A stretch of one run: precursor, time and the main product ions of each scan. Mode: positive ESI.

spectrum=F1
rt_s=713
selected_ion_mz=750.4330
peak_mz	Int. (%)
709.384	100
711.384	90
710.384	56
226.952	52
712.393	38
216.920	22
404.925	20
362.930	18
432.911	15
488.865	15
489.908	14
217.930	13
391.193	13
132.991	13
270.979	13
713.394	12
308.145	12
158.963	12
474.035	12
747.588	12
411.186	11
502.391	11
575.310	11
732.898	11
709.480	11
366.897	11
456.236	10
153.057	10

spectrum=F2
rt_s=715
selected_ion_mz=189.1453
peak_mz	Int. (%)
134.094	100
149.116	58
150.122	39
173.103	24
109.071	22
175.130	21
148.111	18
174.125	16
132.064	16
173.138	13
160.108	13
142.051	9
135.094	8
120.081	6

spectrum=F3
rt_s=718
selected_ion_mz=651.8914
peak_mz	Int. (%)
226.951	100
242.926	59
243.939	34
310.906	24
209.088	21
514.279	20
158.959	20
200.950	20
242.962	18
517.420	17
325.053	17
174.953	16
443.373	16
585.881	16
263.957	16
596.745	16
336.928	15
511.354	15
533.078	15
106.953	15
379.917	15
403.128	15
462.868	15
244.985	14
649.543	14
607.803	14
648.453	14
573.842	13

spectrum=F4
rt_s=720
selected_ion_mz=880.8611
peak_mz	Int. (%)
217.105	100
226.952	45
540.893	36
218.105	31
430.917	26
608.882	19
676.875	16
685.451	16
812.832	15
216.921	15
855.866	14
609.887	13
744.849	13
362.930	13
446.926	12
215.122	12
272.944	12
219.108	11
259.168	11
542.941	11
213.119	11
282.144	11
381.307	10
679.847	10
566.874	10
673.258	10
678.922	10
336.932	10

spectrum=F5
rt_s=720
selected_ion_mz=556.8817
peak_mz	Int. (%)
158.965	100
226.953	77
216.923	73
200.953	26
356.101	26
347.066	25
217.118	23
263.124	23
313.019	22
404.117	22
135.102	19
327.229	19
555.345	19
204.930	19
283.115	18
201.961	18
314.178	18
502.894	18
469.335	18
242.081	17
336.934	17
486.367	17
274.145	16
553.410	16
423.184	16
442.306	16
283.141	15
366.904	14

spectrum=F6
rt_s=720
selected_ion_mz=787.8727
peak_mz	Int. (%)
226.954	100
447.901	43
650.874	33
566.894	25
487.096	23
448.909	22
158.963	22
488.885	21
311.015	21
270.975	20
516.942	20
608.876	20
124.082	19
504.851	19
242.927	18
311.925	18
626.897	17
512.999	17
673.883	17
294.943	17
609.897	17
602.674	16
137.057	15
443.927	15
515.775	15
604.865	15
647.402	15
785.616	15

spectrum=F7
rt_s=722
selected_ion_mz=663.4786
peak_mz	Int. (%)
607.392	100
551.334	91
495.267	42
552.337	41
496.277	40
439.217	38
608.401	34
226.954	26
158.963	20
294.955	16
661.540	16
553.003	16
497.286	15
311.296	15
661.874	15
320.870	15
298.879	14
310.906	14
216.923	14
325.062	14
551.880	14
553.343	13
447.916	13
502.876	13
190.927	12
238.985	12
286.322	12
420.870	12

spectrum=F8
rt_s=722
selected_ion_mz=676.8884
peak_mz	Int. (%)
336.928	100
226.952	53
472.916	44
663.454	38
200.951	35
404.918	33
338.930	22
158.969	21
364.928	19
515.912	19
265.958	18
445.505	17
290.265	17
643.423	17
606.466	16
608.875	16
430.924	16
227.959	15
498.910	15
268.937	15
456.273	15
540.899	15
637.565	15
226.984	14
381.296	14
401.947	14
475.131	14
566.933	14

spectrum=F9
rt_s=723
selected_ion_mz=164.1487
peak_mz	Int. (%)
135.104	100
134.097	71
120.081	36
149.118	23
136.110	21
121.087	16
164.145	15
148.113	12
108.076	7
91.063	7
146.092	7
119.062	7
147.090	6
103.053	5
107.071	5
135.938	5
106.060	5
122.093	5

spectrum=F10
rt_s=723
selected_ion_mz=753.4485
peak_mz	Int. (%)
685.435	100
686.443	45
226.951	32
709.381	28
687.447	21
710.388	17
711.379	15
712.381	15
434.919	9
242.926	9
457.922	9
688.431	9
749.381	9
216.920	8
243.929	8
685.546	8
342.873	8
362.933	8
434.877	8
582.888	8
537.900	8
200.955	8
371.242	8
417.938	8
464.886	7
502.874	7
751.638	7
472.904	7

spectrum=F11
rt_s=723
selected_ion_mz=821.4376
peak_mz	Int. (%)
685.436	100
686.450	67
226.953	35
362.920	34
158.964	26
430.902	21
265.978	18
782.748	17
157.100	17
687.001	15
161.107	14
618.422	14
227.959	14
460.904	13
417.226	13
688.607	13
294.937	13
582.869	13
735.855	13
162.126	13
411.191	13
688.539	13
488.896	12
687.445	12
498.912	12
579.280	12
677.455	12
129.997	11

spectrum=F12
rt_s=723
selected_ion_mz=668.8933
peak_mz	Int. (%)
226.952	100
430.912	60
158.960	36
312.282	24
320.178	23
362.928	22
566.904	21
158.987	20
609.428	20
156.034	19
136.115	19
499.901	19
666.549	19
665.455	18
283.261	17
662.839	17
515.891	17
326.900	17
634.862	16
505.171	15
665.468	15
420.893	15
270.987	15
647.395	14
176.979	14
311.298	14
447.918	14
635.891	14

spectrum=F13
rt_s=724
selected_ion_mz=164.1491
peak_mz	Int. (%)
135.104	100
134.096	60
149.121	19
148.112	17
120.081	10
121.085	8
146.096	7
119.074	7
95.075	6
136.109	5
107.069	5
93.068	5
134.120	5
122.090	5
108.078	5
137.082	5
91.057	4
94.065	4
139.065	4
134.887	3

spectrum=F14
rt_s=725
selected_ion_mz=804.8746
peak_mz	Int. (%)
226.954	100
430.915	49
362.922	47
498.904	37
158.968	30
404.912	26
462.900	20
244.927	19
532.868	17
779.826	17
199.170	17
363.915	17
469.936	17
700.801	17
336.939	16
638.844	16
335.217	15
743.491	15
147.087	15
200.943	15
671.623	15
258.910	14
709.389	14
604.083	14
294.941	14
449.237	14
801.607	14
449.899	13

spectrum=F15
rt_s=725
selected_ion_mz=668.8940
peak_mz	Int. (%)
226.952	100
430.913	43
362.928	38
243.938	30
464.902	24
517.333	22
495.815	21
349.203	21
498.897	19
634.879	19
666.758	19
336.931	18
326.889	17
383.204	17
636.861	17
407.928	16
567.883	16
480.902	16
137.056	15
158.961	15
566.900	15
294.943	15
352.898	15
404.935	15
536.003	15
536.925	15
574.838	15
363.186	14

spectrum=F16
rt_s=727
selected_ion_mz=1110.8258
peak_mz	Int. (%)
702.860	100
634.889	76
226.951	66
498.900	48
838.825	42
327.068	25
430.914	23
770.855	22
598.820	21
979.701	20
447.226	19
771.854	16
703.871	15
841.827	15
906.834	15
634.841	15
310.907	14
500.915	14
566.888	14
898.758	14
265.957	14
637.892	14
463.186	13
596.436	13
697.726	13
635.921	13
294.938	13
362.924	13

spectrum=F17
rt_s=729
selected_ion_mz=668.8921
peak_mz	Int. (%)
226.950	100
430.907	69
158.962	42
498.899	37
362.925	33
294.941	27
363.936	21
566.882	20
601.530	20
602.204	18
129.987	16
465.225	16
634.876	15
603.279	14
200.956	13
227.954	13
270.975	13
537.297	13
530.874	13
379.921	13
462.872	13
540.887	13
502.871	12
639.837	12
601.261	12
140.960	12
394.893	12
610.382	12

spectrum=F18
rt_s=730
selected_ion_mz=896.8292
peak_mz	Int. (%)
226.949	100
420.885	38
488.872	31
430.915	19
540.896	17
362.924	16
498.899	16
624.853	15
421.893	15
234.153	14
296.943	13
336.946	13
391.901	13
810.142	13
827.711	12
90.975	12
283.059	12
352.902	12
620.525	12
198.978	11
256.951	11
243.947	11
560.899	11
625.881	11
693.880	11
819.117	11
158.961	11
556.862	11

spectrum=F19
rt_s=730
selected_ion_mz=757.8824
peak_mz	Int. (%)
226.950	100
200.954	26
362.924	21
352.900	21
566.891	21
430.917	21
158.964	18
540.881	17
641.824	14
227.955	14
508.848	14
676.860	13
488.873	13
357.222	12
373.337	12
469.927	12
543.474	11
552.349	11
372.899	10
217.104	10
294.934	10
218.921	10
683.631	10
216.922	9
658.780	9
418.922	9
736.965	9
692.768	9

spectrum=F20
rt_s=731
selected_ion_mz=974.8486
peak_mz	Int. (%)
226.952	100
430.916	79
702.874	75
566.893	69
362.925	59
498.903	57
634.886	34
567.896	26
770.846	24
432.922	22
294.944	22
635.875	21
702.983	19
360.901	18
583.890	18
933.108	17
635.151	17
430.995	16
516.377	16
477.120	16
499.896	16
650.576	16
366.218	15
227.968	14
363.917	14
570.874	14
636.899	14
265.974	13

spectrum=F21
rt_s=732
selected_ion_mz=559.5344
peak_mz	Int. (%)
226.949	100
218.922	93
158.962	54
291.158	40
311.026	39
227.975	36
557.688	35
136.118	34
200.956	33
358.154	33
216.922	32
219.075	32
315.004	31
352.919	31
264.932	30
366.892	30
487.329	28
217.925	27
342.945	27
353.088	27
544.490	26
228.951	25
330.839	24
359.225	24
163.078	23
421.230	23
530.845	23
557.350	23

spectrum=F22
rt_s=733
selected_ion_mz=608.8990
peak_mz	Int. (%)
200.955	100
336.931	88
226.955	67
404.915	35
270.979	32
362.934	31
472.908	28
200.049	22
255.122	19
294.937	17
135.054	16
266.981	16
393.317	15
201.046	15
271.051	15
540.899	15
271.986	14
570.885	13
273.781	13
129.987	12
221.978	12
339.175	12
268.942	12
410.948	12
430.916	12
431.918	12
276.938	12
353.268	12

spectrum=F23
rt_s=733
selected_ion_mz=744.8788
peak_mz	Int. (%)
226.954	100
540.900	83
336.929	46
430.919	32
472.907	30
294.940	29
537.924	27
469.945	26
404.919	26
608.889	25
362.934	21
583.876	20
270.975	19
337.930	18
225.103	18
654.906	18
200.949	17
515.890	17
158.965	17
379.934	17
499.904	17
702.922	16
632.848	16
678.912	16
401.941	15
474.949	15
626.894	15
473.910	15

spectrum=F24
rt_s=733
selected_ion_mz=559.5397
peak_mz	Int. (%)
226.952	100
218.921	47
200.952	33
289.006	23
557.512	21
307.147	19
329.105	19
103.015	18
357.157	18
407.241	18
557.462	18
216.928	18
466.251	18
502.891	17
308.903	17
158.965	16
298.929	15
257.103	14
308.966	14
330.855	14
133.983	14
200.083	14
249.165	13
230.929	13
287.024	13
293.179	13
554.157	13
529.302	13

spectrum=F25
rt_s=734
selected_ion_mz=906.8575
peak_mz	Int. (%)
226.954	100
430.918	84
362.929	52
498.904	35
566.899	30
634.883	21
158.963	19
702.875	17
227.955	14
432.915	12
770.876	11
294.938	11
336.956	9
294.964	9
226.993	8
567.902	7
773.011	7
297.138	7
668.851	7
235.910	7
363.931	7
242.940	7
265.950	6
270.977	6
386.944	6
354.885	6
295.124	6
431.936	6

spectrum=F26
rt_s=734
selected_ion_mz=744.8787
peak_mz	Int. (%)
336.929	100
200.952	71
265.963	60
404.920	43
226.956	42
362.929	27
430.912	23
469.923	21
588.835	20
227.945	17
255.942	17
472.910	17
165.164	16
337.932	16
452.193	16
469.957	16
158.990	15
541.305	15
338.961	15
202.989	15
401.933	14
651.857	14
158.957	14
243.949	14
424.717	14
428.903	14
333.960	14
506.171	14

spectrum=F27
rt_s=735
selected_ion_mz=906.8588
peak_mz	Int. (%)
430.917	100
362.925	56
498.900	52
226.951	47
566.891	43
294.934	24
431.923	15
495.887	13
634.866	11
770.862	11
567.902	11
583.263	9
242.926	9
353.060	9
454.233	9
760.794	9
273.068	9
420.889	8
129.981	8
254.079	8
227.962	8
685.440	8
432.018	7
570.898	7
703.851	7
326.947	7
363.918	7
485.295	7

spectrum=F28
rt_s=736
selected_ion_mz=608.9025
peak_mz	Int. (%)
200.953	100
270.977	58
226.954	27
336.928	27
265.970	21
298.913	17
475.315	16
158.971	13
315.162	12
337.927	12
448.900	11
132.987	11
362.922	11
380.964	11
162.050	11
242.925	10
135.005	10
607.393	10
266.992	10
268.940	9
404.912	9
137.131	9
239.166	9
327.689	9
606.440	9
136.901	9
397.184	8
350.023	8

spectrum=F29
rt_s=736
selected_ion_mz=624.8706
peak_mz	Int. (%)
226.951	100
216.925	43
158.963	27
217.927	21
218.917	20
227.953	19
336.932	19
362.928	18
90.983	15
200.953	15
420.869	15
287.146	14
237.117	14
468.213	14
174.933	14
366.906	14
491.421	14
352.892	14
401.240	14
337.101	13
331.889	13
264.134	12
340.361	12
270.975	12
400.917	12
242.929	11
282.906	11
337.927	11

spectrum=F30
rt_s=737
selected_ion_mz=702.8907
peak_mz	Int. (%)
226.952	100
362.926	23
430.912	12
158.963	11
294.942	7
498.894	7
227.955	5
363.930	3
642.777	3

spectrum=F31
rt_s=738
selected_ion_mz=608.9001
peak_mz	Int. (%)
336.927	100
200.952	73
270.974	44
226.948	33
404.916	33
401.935	22
472.898	17
249.152	14
242.924	12
243.941	12
405.907	12
473.973	12
265.962	12
294.943	11
594.177	11
134.995	11
409.266	11
471.161	11
307.156	11
541.443	10
352.889	10
447.921	10
606.882	10
605.280	9
158.962	9
268.935	9
324.148	9
362.927	9

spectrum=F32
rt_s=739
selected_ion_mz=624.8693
peak_mz	Int. (%)
226.951	100
216.924	42
158.964	36
135.002	35
362.925	32
200.946	29
265.963	25
357.149	21
295.124	20
336.913	20
353.252	19
354.888	19
539.301	19
493.857	17
230.927	17
570.891	16
236.938	16
218.921	15
286.127	14
353.907	14
226.880	14
268.951	14
379.917	14
559.291	14
592.859	14
621.425	14
160.964	13
531.142	13

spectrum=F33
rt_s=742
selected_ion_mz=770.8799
peak_mz	Int. (%)
226.951	100
362.925	52
430.915	29
294.938	17
158.966	9
363.929	9
227.949	8
544.874	6
228.955	5
352.902	5
203.029	5
241.033	5
557.043	4
385.164	4
270.987	4
367.285	4
428.893	4
431.077	4
610.313	4
767.489	4
136.009	4
364.934	4
769.365	4
431.937	4
336.938	4
463.866	4
364.893	4
421.891	4

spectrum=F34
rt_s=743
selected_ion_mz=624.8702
peak_mz	Int. (%)
226.950	100
216.922	47
200.953	42
158.964	28
228.947	16
352.897	16
387.930	15
354.896	14
161.022	14
227.953	14
286.972	13
263.127	13
285.947	13
294.943	13
305.126	13
368.915	13
401.165	13
138.013	13
622.498	13
235.131	12
90.977	12
218.915	12
230.927	12
379.161	12
366.911	12
115.920	11
160.966	11
622.421	11

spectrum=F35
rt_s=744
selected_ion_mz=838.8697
peak_mz	Int. (%)
430.914	100
226.949	73
362.924	73
498.898	44
294.939	25
566.881	21
158.962	19
363.913	8
366.901	8
672.468	8
431.906	8
705.338	8
475.202	8
174.082	8
449.363	8
337.945	7
634.910	7
333.958	7
635.853	7
702.855	6
227.948	6
244.931	6
430.848	6
431.920	6
437.191	6
805.147	6
568.855	6
634.864	6

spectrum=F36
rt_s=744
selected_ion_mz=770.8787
peak_mz	Int. (%)
226.948	100
362.924	42
430.911	30
158.965	16
294.936	10
498.898	9
363.935	7
567.895	6
227.946	5
159.963	5
227.022	4
634.876	4
488.895	4
90.976	4
325.057	4
430.981	4
478.957	4
578.369	4
235.121	3
249.931	3
366.967	3
702.888	3
326.904	3
768.750	3
531.464	3
540.884	3
569.287	3
608.873	3

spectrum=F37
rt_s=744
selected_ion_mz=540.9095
peak_mz	Int. (%)
200.951	100
267.057	19
539.307	18
318.940	17
347.261	16
134.999	16
296.992	16
242.961	15
198.977	14
336.918	14
158.959	14
162.045	13
293.140	13
465.246	13
197.977	12
198.954	12
310.923	11
539.261	11
468.126	11
522.542	10
228.067	10
226.953	9
265.955	9
341.121	9
457.321	9
499.389	9
181.083	8
231.991	8

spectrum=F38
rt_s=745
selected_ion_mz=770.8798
peak_mz	Int. (%)
226.951	100
362.927	57
430.912	37
294.936	20
498.895	13
227.957	7
566.883	7
200.956	5
364.938	5
160.971	4
287.204	4
158.960	4
502.870	4
226.738	4
440.180	4
596.886	4
431.915	4
702.863	4
352.907	4
767.483	4
346.702	4
472.902	3
404.904	3
491.872	3
634.873	3
767.367	3
265.956	3
296.949	3

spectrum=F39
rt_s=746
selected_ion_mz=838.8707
peak_mz	Int. (%)
430.911	100
362.924	80
226.951	68
498.904	21
566.888	20
294.937	15
363.929	14
499.906	11
432.917	10
158.962	10
227.954	8
500.913	7
835.565	7
407.134	7
279.114	6
634.868	6
412.917	6
587.206	6
369.198	6
670.361	6
702.866	6
701.914	6
559.092	5
561.849	5
572.865	5
636.297	5
745.805	5
635.865	5

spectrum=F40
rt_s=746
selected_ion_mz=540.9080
peak_mz	Int. (%)
200.951	100
135.000	31
238.054	22
158.963	19
200.987	19
342.141	18
132.990	17
163.109	17
336.939	16
295.151	16
401.284	16
241.079	15
161.016	15
294.949	15
538.583	15
373.162	14
384.894	14
538.269	14
403.240	14
131.991	14
539.339	14
425.101	12
201.959	12
270.981	12
424.224	11
162.936	11
197.974	11
269.048	11

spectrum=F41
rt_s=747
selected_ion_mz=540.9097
peak_mz	Int. (%)
200.953	100
135.002	38
158.962	27
268.963	15
270.974	13
201.963	13
224.019	12
237.151	12
336.926	12
130.991	12
205.089	11
343.139	11
129.990	11
539.092	11
226.952	11
273.180	11
283.278	11
237.115	10
475.043	9
538.602	9
293.174	9
322.172	9
404.920	9
488.334	9
265.972	9
266.186	8
271.971	7
201.181	7

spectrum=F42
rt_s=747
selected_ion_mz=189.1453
peak_mz	Int. (%)
134.098	100
149.118	46
159.093	30
189.144	19
121.098	17
175.139	14
130.068	13
161.096	13
174.111	13
145.091	12
174.131	11
160.105	10
135.097	10
148.110	9
128.060	9
160.040	7

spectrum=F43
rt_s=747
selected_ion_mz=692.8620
peak_mz	Int. (%)
226.952	100
216.924	31
158.967	31
352.894	25
294.939	24
218.923	22
150.032	14
592.864	14
283.972	13
525.866	13
265.955	13
420.894	12
503.848	12
413.944	12
473.911	12
217.921	12
336.934	12
200.964	12
285.957	11
270.977	11
285.924	11
437.201	11
690.481	11
463.892	10
478.837	10
557.372	10
227.947	10
546.836	10

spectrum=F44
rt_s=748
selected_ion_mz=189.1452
peak_mz	Int. (%)
134.098	100
149.121	65
160.113	33
146.095	17
135.100	17
133.088	17
161.112	17
152.141	16
159.091	16
174.116	15
120.081	14
147.100	12
148.110	11
185.166	11
186.113	11
150.125	9
145.091	9
173.107	7

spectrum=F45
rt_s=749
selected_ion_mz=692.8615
peak_mz	Int. (%)
226.953	100
216.925	43
352.901	37
200.950	36
158.960	34
540.906	26
242.931	26
294.935	24
354.889	24
662.852	23
362.924	22
472.924	20
489.914	20
511.941	20
541.281	20
620.540	19
360.149	18
689.586	18
265.963	17
466.842	17
629.581	17
140.962	16
218.922	16
297.996	16
434.897	16
420.882	16
690.559	15
193.084	15

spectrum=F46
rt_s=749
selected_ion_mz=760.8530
peak_mz	Int. (%)
226.952	100
200.954	30
362.928	28
158.964	26
420.893	24
216.919	22
470.872	20
488.894	19
294.947	18
336.928	18
694.560	18
334.928	17
547.303	16
363.257	16
285.010	16
338.943	16
323.142	15
420.854	15
690.554	15
228.955	14
758.691	14
486.929	14
491.900	14
639.874	14
365.753	13
430.929	13
418.953	13
489.237	13

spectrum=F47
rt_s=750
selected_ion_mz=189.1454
peak_mz	Int. (%)
134.095	100
148.109	27
149.119	22
146.106	19
171.103	17
160.112	15
130.062	15
173.105	14
135.104	13
132.067	13
135.926	12
129.075	12
173.124	11
172.104	11
174.125	10
150.124	9
169.078	8
134.173	7

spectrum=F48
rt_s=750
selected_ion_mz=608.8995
peak_mz	Int. (%)
200.952	100
336.929	20
201.955	18
294.947	18
226.952	17
401.924	13
321.132	12
607.398	12
606.526	12
249.153	11
270.971	11
132.988	11
475.058	11
134.997	10
447.912	10
606.408	10
268.965	10
345.246	10
310.953	9
587.030	9
242.935	9
298.912	9
158.969	9
324.260	9
302.034	8
340.900	8
129.987	7
544.867	7

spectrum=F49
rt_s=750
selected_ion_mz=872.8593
peak_mz	Int. (%)
226.952	100
430.911	75
598.850	31
779.320	25
295.943	22
158.966	21
265.967	21
682.783	21
867.849	20
843.232	19
464.859	18
736.889	17
801.698	16
566.858	16
680.829	16
734.816	16
227.949	15
251.155	15
868.693	15
472.900	15
559.514	15
770.833	15
838.844	15
469.926	14
603.007	14
608.900	14
770.892	14
362.928	14

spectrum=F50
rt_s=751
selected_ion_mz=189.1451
peak_mz	Int. (%)
134.096	100
149.120	39
173.106	34
135.098	30
131.079	18
119.074	17
146.091	16
150.118	15
118.985	15
175.135	14
107.073	14
159.083	13
171.087	13
174.133	13
174.111	12
148.116	11
172.109	11
128.966	9
120.962	6
137.070	6
134.867	6

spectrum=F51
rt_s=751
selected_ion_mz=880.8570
peak_mz	Int. (%)
226.949	100
608.868	48
540.895	27
472.896	27
814.922	19
430.915	17
537.915	17
691.478	15
135.004	13
158.961	13
433.021	13
469.947	13
605.936	13
270.975	12
751.655	12
404.927	12
610.889	12
613.474	12
362.925	12
589.853	12
217.104	12
543.899	11
813.809	11
498.898	11
613.114	11
470.137	11
744.847	11
566.875	10

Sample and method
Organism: Acropora yongei
Acquired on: maXis
Preparation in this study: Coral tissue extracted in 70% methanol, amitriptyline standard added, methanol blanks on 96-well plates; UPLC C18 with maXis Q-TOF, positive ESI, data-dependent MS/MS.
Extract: 70% methanol
Material: coral tissue extract
Method: C18 UPLC, positive ESI, maXis Q-TOF
Title: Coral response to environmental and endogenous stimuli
